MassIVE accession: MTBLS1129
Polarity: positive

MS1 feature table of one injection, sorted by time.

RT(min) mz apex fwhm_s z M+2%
4.11 656.605 2.9e4 2 - -
4.11 558.508 2.9e4 2 - -
4.11 557.518 2.7e4 2 3 -
4.11 550.177 2.6e4 2 3 -
4.11 551.167 2.4e4 2 2 -
4.11 666.806 2.3e4 2 - -
4.11 557.026 2.3e4 2 - -
4.11 666.012 2.1e4 2 - -
4.11 827.500 2.1e4 2 2 -
4.11 664.417 2.1e4 2 - -
4.11 556.857 1.8e4 2 - -
4.11 665.020 1.8e4 2 - -
4.11 554.022 1.5e4 2 2 -
4.11 826.015 1.4e4 2 2 -
4.11 552.165 1.3e4 2 1 -
4.11 547.505 1.3e4 2 - -
4.11 559.336 1.2e4 2 3 -
4.11 558.175 1.2e4 1 - -
4.11 562.344 1.2e4 2 - -
4.11 551.995 1.1e4 2 - -
4.11 661.209 9.7e3 2 - -
4.11 547.335 9.7e3 3 3 -
4.11 670.012 9.6e3 2 - -
4.11 667.588 8.4e3 2 - -
4.11 548.332 7.5e3 2 3 -
4.11 547.023 6.9e3 1 - -
4.11 666.212 6.4e3 2 - -
4.12 673.628 3.4e4 2 - -
4.12 565.845 3.3e4 2 3 -
4.12 564.195 3.0e4 3 3 -
4.12 674.218 2.9e4 2 - -
4.12 565.678 2.6e4 2 3 -
4.12 564.853 2.6e4 3 3 -
4.12 666.604 2.5e4 2 - -
4.12 838.510 2.2e4 2 - -
4.12 674.819 2.1e4 2 - -
4.12 826.265 2.1e4 3 1 -
4.12 675.607 2.0e4 2 - -
4.12 673.823 1.8e4 2 - -
4.12 666.405 1.8e4 2 - -
4.12 558.340 1.6e4 2 3 -
4.12 558.842 1.3e4 2 - -
4.12 559.169 1.3e4 2 3 -
4.12 554.670 1.2e4 2 3 -
4.12 667.007 1.2e4 2 - -
4.12 555.666 1.1e4 2 - -
4.12 675.808 1.0e4 2 - -
4.12 676.393 9.5e3 2 - -
4.12 670.213 9.0e3 1 - -
4.12 563.011 8.6e3 2 - -
4.12 671.008 8.2e3 2 - -
4.12 560.167 8.0e3 1 - -
4.12 667.386 7.8e3 2 - -
4.12 675.019 7.5e3 1 - -
4.12 567.323 5.8e3 1 - -
4.12 571.698 3.5e4 2 - -
4.12 848.270 2.3e4 2 2 -
4.12 682.633 2.3e4 2 - -
4.12 673.224 2.3e4 2 - -
4.12 562.178 2.2e4 2 1 -
4.12 849.766 2.0e4 2 - -
4.12 566.672 1.9e4 3 1 -
4.12 564.028 1.7e4 2 3 -
4.12 675.211 1.7e4 2 - -
4.12 568.688 1.6e4 2 - -
4.12 837.769 1.5e4 2 2 -
4.12 837.017 1.4e4 2 2 -
4.12 561.528 1.4e4 2 - -
4.12 554.841 1.3e4 2 - -
4.12 684.613 1.3e4 2 - -
4.12 561.352 1.2e4 2 - -
4.12 839.748 1.0e4 2 - -
4.12 569.177 9.7e3 2 - -
4.12 850.747 9.5e3 2 - -
4.12 562.526 8.7e3 2 - -
4.12 676.191 8.1e3 2 - -
4.12 683.820 7.9e3 2 - -
4.12 676.590 7.8e3 2 - -
4.12 296.114 7.0e3 2 - -
4.12 574.827 6.0e3 1 - -
4.13 580.026 3.2e4 3 - -
4.13 683.018 3.0e4 2 1 -
4.13 859.535 2.3e4 2 - -
4.13 684.419 2.3e4 2 - -
4.13 692.430 2.2e4 1 - -
4.13 859.284 2.2e4 2 2 -
4.13 579.198 2.1e4 2 - -
4.13 682.028 2.0e4 2 - -
4.13 574.177 1.8e4 2 - -
4.13 576.187 1.8e4 3 2 -
4.13 683.619 1.8e4 2 - -
4.13 581.348 1.7e4 2 3 -
4.13 573.519 1.7e4 2 - -
4.13 690.834 1.7e4 2 - -
4.13 571.364 1.7e4 2 2 -
4.13 692.818 1.6e4 2 - -
4.13 568.532 1.3e4 2 2 -
4.13 850.019 1.3e4 2 - -
4.13 572.035 1.3e4 1 - -
4.13 848.024 1.2e4 3 2 -
4.13 861.758 1.1e4 2 - -
4.13 682.825 1.0e4 2 - -
4.13 583.836 1.0e4 2 - -
4.13 692.626 9.7e3 1 - -
4.13 685.197 9.7e3 1 - -
4.13 570.681 9.3e3 2 - -
4.13 591.837 9.2e3 2 - -
4.13 685.395 9.2e3 2 - -
4.13 862.013 8.5e3 2 - -
4.13 570.517 8.1e3 2 - -
4.13 577.332 7.0e3 2 - -
4.13 691.236 3.5e4 2 - -
4.13 691.032 3.3e4 2 - -
4.13 578.871 3.3e4 2 - -
4.13 580.352 2.7e4 2 3 -
4.13 691.829 2.6e4 2 - -
4.13 588.683 2.5e4 2 1 -
4.13 584.191 2.4e4 3 - -
4.13 860.521 2.2e4 2 2 -
4.13 870.540 2.2e4 2 - -
4.13 580.194 2.1e4 2 - -
4.13 693.217 2.1e4 2 - -
4.13 587.540 2.0e4 2 - -
4.13 580.854 2.0e4 2 - -
4.13 870.286 2.0e4 2 2 -
4.13 576.034 1.8e4 2 - -
4.13 583.540 1.8e4 2 - -
4.13 576.856 1.7e4 2 3 -
4.13 584.360 1.6e4 2 - -
4.13 691.436 1.6e4 2 - -
4.13 577.682 1.5e4 2 - -
4.13 693.421 1.4e4 2 - -
4.13 860.272 1.4e4 2 2 -
4.13 569.350 1.3e4 2 3 -
4.13 859.033 1.3e4 2 1 99
4.13 579.385 1.2e4 1 - -
4.13 872.771 1.1e4 2 - -
4.13 577.535 1.0e4 2 - -
4.13 588.850 1.0e4 2 - -
4.13 582.689 1.0e4 2 2 -
4.13 590.190 9.8e3 2 - -
4.13 582.334 9.5e3 2 - -
4.13 582.176 9.5e3 1 - -
4.13 701.430 9.0e3 2 - -
4.13 760.577 8.5e3 3 - -
4.13 584.835 8.1e3 1 2 -
4.13 873.020 7.9e3 2 - -
4.13 697.422 7.1e3 2 - -
4.13 581.835 5.9e3 1 - -
4.13 693.799 5.5e3 1 - -
4.14 701.032 3.5e4 2 - -
4.14 586.866 3.4e4 2 2 -
4.14 699.840 3.2e4 2 - -
4.14 700.039 3.1e4 2 - -
4.14 586.039 2.6e4 2 3 -
4.14 701.825 2.4e4 2 - -
4.14 700.631 2.3e4 2 - -
4.14 581.179 2.1e4 2 3 -
4.14 871.527 1.9e4 1 2 -
4.14 590.700 1.9e4 2 - -
4.14 701.235 1.9e4 2 - -
4.14 577.024 1.8e4 2 - -
4.14 699.638 1.6e4 2 - -
4.14 701.625 1.6e4 2 - -
4.14 585.183 1.4e4 2 2 -
4.14 591.187 1.4e4 3 - -
4.14 871.274 1.4e4 2 2 -
4.14 881.038 1.3e4 3 2 -
4.14 870.038 1.1e4 2 - -
4.14 702.226 1.1e4 2 - -
4.14 696.431 9.3e3 2 - -
4.14 590.545 9.2e3 2 - -
4.14 596.342 8.0e3 2 2 -
4.14 589.337 7.1e3 1 - -
4.14 702.606 6.6e3 1 - -
4.14 600.879 3.5e4 3 3 -
4.14 708.643 3.2e4 2 - -
4.14 709.836 3.0e4 2 - -
4.14 718.444 2.8e4 2 - -
4.14 708.846 2.7e4 2 - -
4.14 709.438 2.4e4 2 - -
4.14 710.830 2.0e4 2 - -
4.14 709.044 2.0e4 2 - -
4.14 882.541 1.9e4 2 2 -
4.14 708.441 1.8e4 2 - -
4.14 710.037 1.7e4 2 - -
4.14 598.864 1.7e4 3 3 -
4.14 591.363 1.6e4 3 3 -
4.14 882.285 1.6e4 2 2 -
4.14 591.047 1.4e4 2 - -
4.14 710.432 1.3e4 2 - -
4.14 884.026 1.1e4 1 - -
4.14 592.191 9.6e3 2 2 -
4.14 711.027 9.3e3 1 - -
4.14 603.050 9.3e3 2 - -
4.14 710.239 8.7e3 1 - -
4.14 589.018 7.9e3 1 - -
4.14 599.344 7.2e3 2 - -
4.15 593.707 3.1e4 2 3 -
4.15 718.642 2.9e4 2 1 -
